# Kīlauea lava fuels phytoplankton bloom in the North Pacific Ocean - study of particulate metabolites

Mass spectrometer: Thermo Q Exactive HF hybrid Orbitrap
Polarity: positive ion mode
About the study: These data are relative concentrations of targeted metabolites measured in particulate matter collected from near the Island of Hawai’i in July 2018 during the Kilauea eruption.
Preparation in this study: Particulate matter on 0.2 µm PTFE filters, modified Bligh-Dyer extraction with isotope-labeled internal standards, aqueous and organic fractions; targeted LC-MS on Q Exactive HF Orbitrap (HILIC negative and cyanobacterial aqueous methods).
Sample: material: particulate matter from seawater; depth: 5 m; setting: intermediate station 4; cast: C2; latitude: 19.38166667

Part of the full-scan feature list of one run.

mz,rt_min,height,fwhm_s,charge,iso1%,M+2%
124.0413,13.72,9.3e4,16,-,-,-
124.0427,13.73,9.0e4,1,-,-,-
156.9907,13.73,1.1e5,10,-,-,-
123.0406,13.74,7.3e5,25,1,3,-
111.0206,13.74,4.2e5,5,-,-,-
111.0206,13.77,4.2e5,3,-,-,-
144.9706,13.79,4.5e4,4,-,-,-
124.0426,13.79,1.0e5,1,-,-,-
131.0350,13.79,4.1e4,2,-,-,-
494.3198,13.81,8.6e4,3,1,37,-
477.2932,13.81,8.5e4,3,1,37,-
115.0603,13.85,4.3e4,24,-,-,-
199.9881,13.89,2.5e5,10,-,-,-
531.4084,13.90,9.1e4,3,1,31,-
111.0206,13.92,4.2e5,5,-,-,-
231.8748,13.93,1.7e5,296,-,-,-
111.5222,13.94,6.1e4,18,-,-,-
144.9939,13.98,4.1e4,4,-,-,-
105.0451,13.99,1.1e5,202,-,-,-
111.0206,14.01,3.9e5,3,-,-,-
91.0296,14.02,1.3e5,19,-,-,-
131.0351,14.02,4.4e4,12,-,-,-
144.9946,14.03,4.6e4,2,-,-,-
156.9907,14.04,1.0e5,65,-,-,-
124.0414,14.04,9.2e4,5,-,-,-
509.5047,14.05,7.8e4,3,1,35,-
218.9367,14.05,4.5e4,202,-,-,-
144.9709,14.09,4.8e4,2,-,-,-
222.5900,14.10,4.0e4,4,-,-,-
111.0206,14.11,4.0e5,7,-,-,-
111.5221,14.11,4.8e4,11,-,-,-
91.0296,14.15,1.3e5,7,-,-,-
776.2326,14.15,2.0e5,3,1,76,48
124.0413,14.18,8.4e4,8,-,-,-
537.5359,14.18,5.6e4,16,-,-,-
111.0206,14.19,3.8e5,4,-,-,-
91.0296,14.19,1.2e5,4,-,-,-
144.9946,14.19,4.1e4,3,-,-,-
144.9707,14.21,4.5e4,4,-,-,-
111.0206,14.24,4.2e5,4,-,-,-
124.0414,14.24,8.3e4,4,-,-,-
199.9881,14.26,2.1e5,52,-,-,-
224.9714,14.26,4.9e4,280,-,-,-
91.0296,14.27,1.2e5,3,-,-,-
105.0451,14.30,1.1e5,20,-,-,-
111.5221,14.30,3.8e4,20,-,-,-
91.0296,14.30,1.3e5,2,-,-,-
536.1659,14.31,3.7e5,16,1,40,25
111.0206,14.32,3.8e5,2,-,-,-
91.0296,14.37,1.2e5,4,-,-,-
111.0206,14.37,3.7e5,2,-,-,-
111.0206,14.40,3.9e5,2,-,-,-
111.0207,14.42,3.5e5,2,-,-,-
91.0296,14.43,1.3e5,2,-,-,-
105.0451,14.43,1.1e5,9,-,-,-
582.5936,14.44,4.4e4,3,-,-,-
559.5178,14.45,7.6e4,4,1,50,-
547.3999,14.46,4.7e4,3,-,-,-
91.0296,14.50,1.2e5,3,-,-,-
111.0206,14.51,3.6e5,3,-,-,-
182.0271,14.51,5.5e4,20,-,-,-
141.0005,14.52,6.8e5,18,1,6,5
188.0618,14.52,5.3e5,9,2,19,-
208.5751,14.52,2.9e5,8,2,19,-
199.1806,14.52,1.7e5,9,-,-,-
180.0730,14.52,1.5e5,12,2,17,-
215.0895,14.52,1.4e5,17,-,-,-
187.1264,14.52,1.3e5,6,-,-,-
91.0296,14.52,1.2e5,4,-,-,-
279.1592,14.52,1.1e5,12,1,23,-
144.1384,14.52,1.1e5,14,-,-,-
228.2323,14.52,1.0e5,5,-,-,-
148.1121,14.52,1.0e5,10,-,-,-
186.1853,14.52,1.0e5,6,-,-,-
196.0480,14.52,9.9e4,6,-,-,-
215.0868,14.52,8.2e4,12,-,-,-
163.1329,14.52,7.0e4,14,-,-,-
199.0537,14.52,6.4e4,22,-,-,-
140.1434,14.52,5.4e4,7,-,-,-
214.1147,14.52,4.8e4,2,-,-,-
278.0271,14.52,4.8e4,8,-,-,-
178.0355,14.52,4.3e4,5,-,-,-
228.1051,14.52,4.1e4,5,-,-,-
115.0603,14.52,3.9e4,4,-,-,-
198.1853,14.53,9.9e4,5,-,-,-
95.0609,14.53,7.3e4,282,-,-,-
370.0664,14.53,6.7e4,9,-,-,-
319.0538,14.53,6.7e4,4,-,-,-
159.0304,14.53,6.3e4,13,-,-,-
101.0795,14.53,6.1e4,15,-,-,-
160.0228,14.53,4.4e4,13,-,-,-
310.8626,14.53,4.4e4,141,-,-,-
111.0206,14.53,4.1e5,2,-,-,-
95.0496,14.53,8.4e4,14,-,-,-
222.5880,14.53,4.8e4,10,-,-,-
192.1383,14.54,4.5e4,44,-,-,-
214.0637,14.54,4.0e4,9,-,-,-
105.0451,14.54,1.1e5,19,-,-,-
565.5673,14.54,4.8e4,17,-,-,-
128.1072,14.54,4.7e4,12,-,-,-
124.0413,14.55,1.0e5,11,-,-,-
850.2514,14.56,2.0e5,3,1,74,53
293.8275,14.56,6.0e4,137,-,-,-
233.8718,14.60,1.7e5,291,-,-,-
289.8334,14.61,8.7e4,177,-,-,-
308.7627,14.61,4.7e4,99,-,-,-
91.0296,14.62,1.2e5,4,-,-,-
95.0444,14.63,3.9e5,421,-,-,-
111.0206,14.63,3.8e5,4,-,-,-
123.0405,14.63,7.8e5,168,1,12,-
520.4365,14.64,6.1e4,4,1,39,-
91.0296,14.64,1.2e5,1,-,-,-
700.2345,14.66,4.4e4,4,1,59,-
215.9800,14.67,1.9e5,52,-,-,-
512.5042,14.67,6.9e4,5,1,43,-
235.8689,14.68,5.8e4,180,-,-,-
131.0351,14.68,3.9e4,6,-,-,-
111.5222,14.71,4.1e4,13,-,-,-
222.5878,14.71,3.8e4,5,-,-,-
91.0296,14.71,1.2e5,4,-,-,-
349.7891,14.71,4.1e4,115,-,-,-
111.0206,14.72,4.0e5,4,-,-,-
111.0206,14.75,3.9e5,2,-,-,-
291.8304,14.75,1.0e5,180,-,-,-
144.9693,14.75,3.8e4,3,-,-,-
91.0296,14.76,1.2e5,5,-,-,-
92.0374,14.79,4.1e5,425,-,-,-
111.0206,14.79,3.6e5,4,-,-,-
144.9943,14.79,4.5e4,5,-,-,-
613.1814,14.80,1.3e5,19,-,-,-
610.6250,14.80,4.5e4,3,1,34,-
587.5490,14.81,8.3e4,4,1,36,-
104.0373,14.81,5.4e4,268,-,-,-
593.1582,14.82,6.4e4,16,-,-,-
91.0296,14.83,1.3e5,4,-,-,-
144.9958,14.85,4.1e4,10,-,-,-
111.0206,14.86,3.6e5,3,-,-,-
614.1787,14.88,4.1e4,19,-,-,-
111.0206,14.90,3.2e5,2,-,-,-
680.4807,14.91,2.6e5,3,1,48,13
708.5120,14.91,1.5e5,3,1,51,16
216.0963,14.91,6.1e4,46,-,-,-
105.0451,14.91,1.1e5,12,-,-,-
111.0206,14.92,3.4e5,2,-,-,-
91.0296,14.92,1.2e5,3,-,-,-
144.9935,14.93,4.4e4,3,-,-,-
111.5222,14.93,4.2e4,16,-,-,-
111.0206,14.96,3.3e5,2,-,-,-
91.0296,15.03,1.3e5,6,-,-,-
774.2533,15.03,4.0e4,4,1,69,-
106.0529,15.05,5.0e4,249,-,-,-
111.0206,15.07,3.5e5,6,-,-,-
91.0296,15.09,1.2e5,4,-,-,-
105.0451,15.11,1.2e5,8,-,-,-
111.0206,15.13,3.2e5,2,-,-,-
593.5984,15.13,2.3e5,6,1,41,-
91.0296,15.15,1.2e5,1,-,-,-
111.0206,15.17,2.9e5,11,-,-,-
105.0451,15.19,8.8e4,1,-,-,-
667.1769,15.19,6.4e4,18,1,61,43
685.2038,15.20,4.8e5,22,1,67,33
688.1983,15.21,5.6e4,20,-,-,-
105.0451,15.22,1.1e5,3,-,-,-
684.2034,15.23,8.4e5,21,-,-,-
540.5357,15.26,6.0e4,9,-,-,-
91.0296,15.28,1.1e5,5,-,-,-
105.0451,15.29,1.1e5,3,-,-,-
750.4076,15.33,5.2e4,4,1,47,43
111.0206,15.38,2.6e5,5,-,-,-
105.0451,15.38,1.0e5,2,-,-,-
144.9689,15.39,5.8e4,8,-,-,-
91.0296,15.40,1.1e5,1,-,-,-
91.0296,15.43,1.2e5,4,-,-,-
115.0603,15.46,4.7e4,25,-,-,-
111.0206,15.49,2.9e5,15,-,-,-
124.0436,15.51,5.8e4,6,-,-,-
91.0296,15.52,1.3e5,103,-,-,-
94.5460,15.56,3.3e5,324,-,-,-
105.0451,15.57,1.1e5,3,-,-,-
248.1700,15.58,4.0e4,202,-,-,-
761.2197,15.59,1.4e5,26,1,36,-
758.2221,15.60,5.6e5,32,-,-,-
144.9948,15.62,5.0e4,6,-,-,-
216.0958,15.62,4.9e4,28,-,-,-
759.2226,15.65,3.7e5,27,1,71,-
105.0451,15.67,1.0e5,6,-,-,-
144.9945,15.69,4.9e4,6,-,-,-
105.0451,15.78,9.7e4,4,-,-,-
144.9703,15.79,4.2e4,3,-,-,-
115.0590,15.81,5.9e4,20,-,-,-
164.9206,15.83,7.3e4,196,-,-,-
152.0567,15.84,5.4e4,235,-,-,-
105.0451,15.86,1.1e5,3,-,-,-
338.0503,15.86,5.8e4,188,-,-,-
105.0451,15.94,1.0e5,6,-,-,-
834.2392,15.97,2.1e5,36,1,57,29
340.0475,15.97,4.5e4,184,-,-,-
216.0962,15.99,5.2e4,14,-,-,-
105.0451,16.00,1.1e5,4,-,-,-
832.2410,16.03,3.5e5,47,1,79,-
